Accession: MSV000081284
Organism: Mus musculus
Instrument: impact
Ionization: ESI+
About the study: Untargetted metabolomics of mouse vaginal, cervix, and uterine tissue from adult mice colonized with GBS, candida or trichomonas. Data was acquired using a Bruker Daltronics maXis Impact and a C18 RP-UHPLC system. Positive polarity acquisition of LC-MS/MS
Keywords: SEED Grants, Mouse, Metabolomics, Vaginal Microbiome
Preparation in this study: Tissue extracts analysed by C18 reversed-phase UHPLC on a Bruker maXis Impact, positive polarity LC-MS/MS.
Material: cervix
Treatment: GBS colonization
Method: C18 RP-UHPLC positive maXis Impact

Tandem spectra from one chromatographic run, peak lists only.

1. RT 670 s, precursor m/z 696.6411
311.291:100 696.640:32 312.294:22 226.949:2

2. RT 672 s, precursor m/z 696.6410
311.291:100 696.640:29 312.294:24 313.298:3 226.949:3

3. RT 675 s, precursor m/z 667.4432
226.949:100 667.446:92 311.292:62 158.963:37 90.975:22 283.256:14 600.531:11 312.293:10 243.937:7 265.958:7

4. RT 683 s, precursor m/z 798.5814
311.291:100 798.579:59 368.348:39 312.295:22 408.340:10 369.351:10 184.070:7 226.948:6 674.599:6 409.344:3 313.297:3

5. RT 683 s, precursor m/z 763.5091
184.072:100 101.070:88 226.949:17 760.577:8 185.075:6 707.491:5 146.981:5 158.964:5 102.073:4 719.451:4 621.479:4 216.922:3 761.575:3 625.520:3 164.006:3 745.506:2 120.965:2

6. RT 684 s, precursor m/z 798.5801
311.291:100 798.580:73 368.349:54 312.295:24 369.353:14 408.341:11 184.072:8 674.598:8 226.949:5 409.344:4 313.297:3 675.602:3 796.513:2

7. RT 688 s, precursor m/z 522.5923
522.592:100 520.334:12 270.313:2 520.573:2 520.268:1

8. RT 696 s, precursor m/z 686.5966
686.599:100 311.294:18 312.295:13 683.632:13 226.949:12 158.963:9 297.275:6 265.959:6 684.590:6 283.260:5 129.987:5 615.548:4 615.493:4 298.284:4 616.489:3 284.264:3 683.440:3 90.973:2

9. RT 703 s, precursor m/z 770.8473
226.951:100 362.925:24 158.964:19 430.913:14 195.003:11 294.937:8 164.009:7 184.074:7 704.610:7 227.954:6 265.961:5 727.465:5 120.967:4 627.535:4 629.499:3 90.976:3 768.542:3 363.927:3 709.498:3 767.579:2 705.605:2

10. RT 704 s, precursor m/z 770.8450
226.950:100 362.925:23 158.964:19 430.911:11 195.002:10 294.940:8 164.007:7 704.612:6 184.073:5 90.977:5 265.962:5 227.953:4 498.899:4 727.467:4 768.543:3 708.506:3 577.515:2 627.527:2 605.549:2 146.984:2 120.968:2

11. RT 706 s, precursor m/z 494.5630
494.563:100 158.964:11 226.951:8 90.976:6 242.283:2 270.309:1 492.551:1

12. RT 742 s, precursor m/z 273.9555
234.953:100 252.964:36 216.942:23 192.911:18 84.961:17 158.930:16 174.901:15 198.932:14 210.924:9 176.939:9 250.938:6 226.968:6 102.971:6 194.949:5 221.946:5 269.916:5 260.922:5 228.964:4 186.926:4 156.891:4 203.934:4 232.933:4 235.951:4 168.927:4 204.930:4 190.944:4 236.956:4 208.953:4

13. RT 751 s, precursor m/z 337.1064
294.919:100 312.930:65 276.909:50 313.925:21 337.108:19 314.928:19 295.918:18 296.916:12 278.904:11 277.906:11 290.897:10 286.932:8 84.961:8 258.891:7 280.902:6 306.888:6 299.905:6 259.854:6 314.886:5 313.870:5 282.856:5
